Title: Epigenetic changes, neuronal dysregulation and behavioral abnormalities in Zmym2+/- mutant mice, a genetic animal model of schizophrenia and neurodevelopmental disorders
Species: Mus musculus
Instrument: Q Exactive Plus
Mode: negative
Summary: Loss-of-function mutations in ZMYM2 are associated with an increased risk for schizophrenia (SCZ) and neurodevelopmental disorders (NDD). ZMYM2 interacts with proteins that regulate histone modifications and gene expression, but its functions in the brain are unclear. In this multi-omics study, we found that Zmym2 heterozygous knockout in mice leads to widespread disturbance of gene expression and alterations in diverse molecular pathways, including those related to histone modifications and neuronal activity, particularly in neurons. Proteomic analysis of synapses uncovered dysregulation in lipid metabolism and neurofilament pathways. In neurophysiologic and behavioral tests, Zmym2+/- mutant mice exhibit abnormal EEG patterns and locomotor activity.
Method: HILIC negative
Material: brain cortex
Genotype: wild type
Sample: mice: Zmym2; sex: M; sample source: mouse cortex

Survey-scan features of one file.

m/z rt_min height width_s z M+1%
124.999 3.95 1.5e6 3 - -
131.046 3.95 1.5e6 3 - -
103.040 3.95 7.4e5 3 1 6
73.029 3.95 7.1e5 1 1 5
94.981 3.96 5.8e5 2 - -
85.030 3.97 7.1e5 2 - -
141.017 3.97 1.1e6 4 - -
149.046 3.97 3.9e5 4 1 8
169.062 3.97 1.6e5 4 - -
187.073 3.97 1.4e6 5 1 8
97.988 3.97 5.8e5 4 - -
101.024 3.97 5.0e5 3 - -
127.051 3.97 4.1e5 5 - -
111.009 3.97 1.8e5 6 - -
183.987 3.97 1.8e5 5 - -
302.055 3.97 1.7e5 7 - -
272.050 3.97 1.4e5 4 - -
216.024 3.97 1.3e5 5 - -
185.013 3.98 5.4e5 4 1 7
152.996 3.98 5.1e5 5 - -
130.023 3.98 3.5e5 3 - -
83.014 3.98 1.9e5 11 - -
76.970 3.98 9.0e5 7 - -
116.035 3.99 5.4e5 5 - -
95.997 3.99 2.3e5 6 - -
147.030 3.99 1.4e5 11 - -
191.020 3.99 1.4e6 5 - -
217.083 3.99 1.1e6 4 1 10
85.030 3.99 1.0e6 3 1 4
99.009 3.99 9.8e5 5 - -
72.009 3.99 2.1e5 2 - -
231.024 3.99 2.0e5 4 - -
213.997 3.99 1.4e5 4 - -
94.981 4.00 5.9e5 3 - -
307.115 4.00 3.2e5 7 1 17
98.025 4.00 2.8e5 5 - -
130.087 4.01 3.0e5 1 1 10
411.306 4.01 3.9e5 5 - -
130.023 4.01 3.2e5 2 - -
253.131 4.01 2.0e5 6 - -
122.976 4.01 2.1e5 7 - -
95.996 4.01 1.8e5 1 - -
123.992 4.02 1.3e6 2 - -
183.024 4.02 5.7e5 58 - -
263.058 4.02 2.4e5 21 - -
140.012 4.02 1.7e5 6 - -
140.018 4.02 3.3e5 36 - -
365.136 4.02 3.1e5 5 1 23
130.087 4.02 2.5e5 2 - -
124.999 4.03 1.4e6 8 - -
124.007 4.03 1.4e6 3 - -
333.050 4.03 1.2e6 3 1 10
161.994 4.03 2.1e5 7 - -
111.009 4.03 1.3e5 4 - -
94.981 4.03 6.0e5 5 - -
97.988 4.03 5.1e5 3 - -
105.039 4.03 4.1e5 6 - -
72.009 4.03 3.9e5 5 - -
199.073 4.03 2.9e5 5 - -
73.030 4.03 2.9e5 2 - -
155.992 4.03 2.2e5 9 - -
215.052 4.03 2.1e5 5 1 20
272.087 4.03 1.5e5 7 - -
155.083 4.03 1.5e5 4 - -
134.046 4.04 1.5e5 6 - -
75.009 4.04 4.0e5 3 - -
231.060 4.06 1.5e6 5 1 8
173.009 4.06 1.0e6 13 - -
146.966 4.06 9.8e5 13 - -
154.062 4.06 4.5e5 8 1 6
142.999 4.06 2.7e5 16 - -
256.050 4.06 1.3e5 6 - -
189.013 4.06 7.3e5 6 1 4
73.029 4.06 2.8e5 1 - -
179.056 4.06 2.5e5 13 - -
186.039 4.07 5.8e5 7 - -
97.988 4.07 5.5e5 2 - -
334.126 4.07 3.2e5 6 1 13
122.976 4.07 2.4e5 3 - -
280.104 4.07 1.9e5 6 - -
127.999 4.07 1.4e5 6 - -
173.057 4.07 3.6e5 5 - -
73.030 4.08 2.6e5 3 - -
105.019 4.09 1.3e6 2 - -
187.973 4.09 2.2e5 19 - -
123.992 4.10 1.2e6 6 - -
76.970 4.10 8.0e5 4 - -
321.064 4.10 2.6e5 4 1 14
211.002 4.10 3.2e5 4 - -
122.976 4.10 2.2e5 2 - -
106.981 4.10 1.4e5 3 - -
94.981 4.12 6.0e5 2 - -
122.976 4.12 2.1e5 1 - -
168.963 4.13 1.2e6 19 - -
124.007 4.13 7.8e5 2 - -
200.990 4.13 2.3e5 17 - -
124.999 4.13 1.4e6 1 - -
97.988 4.13 5.7e5 3 - -
285.047 4.13 2.6e5 18 - -
253.021 4.13 2.4e5 17 - -
149.046 4.13 1.4e5 6 - -
239.115 4.14 1.3e5 6 - -
130.087 4.14 2.8e5 8 - -
122.976 4.14 2.0e5 6 - -
123.992 4.15 1.2e6 2 - -
73.029 4.15 3.0e5 3 - -
72.993 4.15 1.4e5 4 - -
468.104 4.16 1.8e5 12 - -
129.019 4.16 8.9e5 5 - -
98.025 4.16 1.3e5 4 - -
124.007 4.17 5.5e5 3 - -
189.997 4.17 3.0e5 4 - -
230.115 4.17 1.5e5 5 1 22
470.105 4.17 1.3e5 12 - -
76.970 4.17 8.1e5 17 - -
248.003 4.17 6.0e5 4 - -
94.981 4.17 6.0e5 7 - -
187.981 4.17 5.8e5 4 - -
169.963 4.17 1.3e5 17 - -
164.028 4.18 3.6e5 4 - -
383.115 4.18 1.7e5 5 - -
73.029 4.18 2.8e5 5 - -
123.991 4.19 1.2e6 4 - -
450.094 4.19 1.2e6 18 - -
72.993 4.19 1.4e5 3 - -
469.101 4.19 7.3e5 14 - -
130.087 4.19 2.9e5 2 - -
124.999 4.20 1.3e6 4 - -
97.988 4.21 4.7e5 2 - -
483.117 4.21 3.3e5 12 - -
266.088 4.21 2.0e5 5 - -
95.997 4.21 1.9e5 10 - -
453.095 4.21 1.8e5 18 - -
261.029 4.21 1.6e5 4 - -
536.068 4.21 1.5e5 9 - -
174.041 4.21 6.6e5 5 - -
175.025 4.21 1.4e5 4 - -
321.044 4.22 3.0e5 6 1 11
124.999 4.23 1.2e6 3 - -
130.088 4.24 3.0e5 10 - -
97.988 4.24 5.0e5 2 - -
71.014 4.25 9.2e5 3 - -
76.012 4.25 3.1e5 1 - -
269.249 4.25 3.1e5 160 - -
74.025 4.25 1.3e5 8 - -
71.014 4.26 1.1e6 5 - -
87.009 4.26 1.1e6 6 - -
381.085 4.26 7.2e5 6 1 16
94.981 4.26 4.7e5 1 - -
181.051 4.26 3.7e5 6 - -
72.993 4.26 3.4e5 5 - -
76.012 4.26 3.1e5 1 - -
117.019 4.27 1.2e6 3 1 5
380.089 4.28 2.2e5 6 - -
279.053 4.28 1.3e5 4 - -
124.999 4.28 1.2e6 3 - -
123.991 4.28 1.1e6 1 - -
94.981 4.28 5.6e5 2 - -
157.012 4.28 2.8e5 6 - -
321.019 4.29 1.3e5 5 - -
217.033 4.29 7.7e5 5 1 8
239.015 4.29 1.9e5 4 - -
201.997 4.30 1.9e5 7 - -
72.993 4.31 3.2e5 2 - -
143.992 4.32 2.5e5 17 - -
123.992 4.32 1.2e6 3 - -
73.029 4.33 3.1e5 4 - -
128.010 4.33 1.9e5 4 - -
124.999 4.33 1.3e6 4 - -
94.981 4.33 5.1e5 1 - -
97.988 4.33 4.9e5 4 - -
390.102 4.33 1.5e5 8 - -
155.046 4.34 3.7e5 4 - -
124.007 4.34 2.7e5 1 - -
290.088 4.34 1.3e5 6 - -
136.937 4.34 1.2e5 3 - -
165.041 4.34 1.5e6 13 1 7
87.009 4.34 1.2e6 2 - -
419.064 4.34 5.2e5 12 1 18
390.073 4.34 3.8e5 11 - -
169.012 4.34 1.6e5 4 - -
536.068 4.34 1.3e5 8 - -
170.046 4.35 3.5e5 5 - -
129.019 4.35 2.8e5 8 - -
87.009 4.36 1.1e6 2 - -
111.020 4.36 4.9e5 4 1 7
99.006 4.36 3.4e5 1 - -
136.937 4.36 1.4e5 2 - -
155.010 4.36 6.3e5 58 - -
124.007 4.36 3.3e5 2 - -
392.073 4.36 2.3e5 10 - -
418.068 4.36 1.3e5 12 - -
409.080 4.36 1.2e5 9 - -
94.981 4.36 6.6e5 2 - -
97.988 4.37 4.4e5 1 - -
94.981 4.38 6.0e5 1 - -
123.992 4.38 1.1e6 2 - -
136.937 4.38 1.4e5 4 - -
97.988 4.39 4.4e5 2 - -
119.017 4.39 3.1e5 13 - -
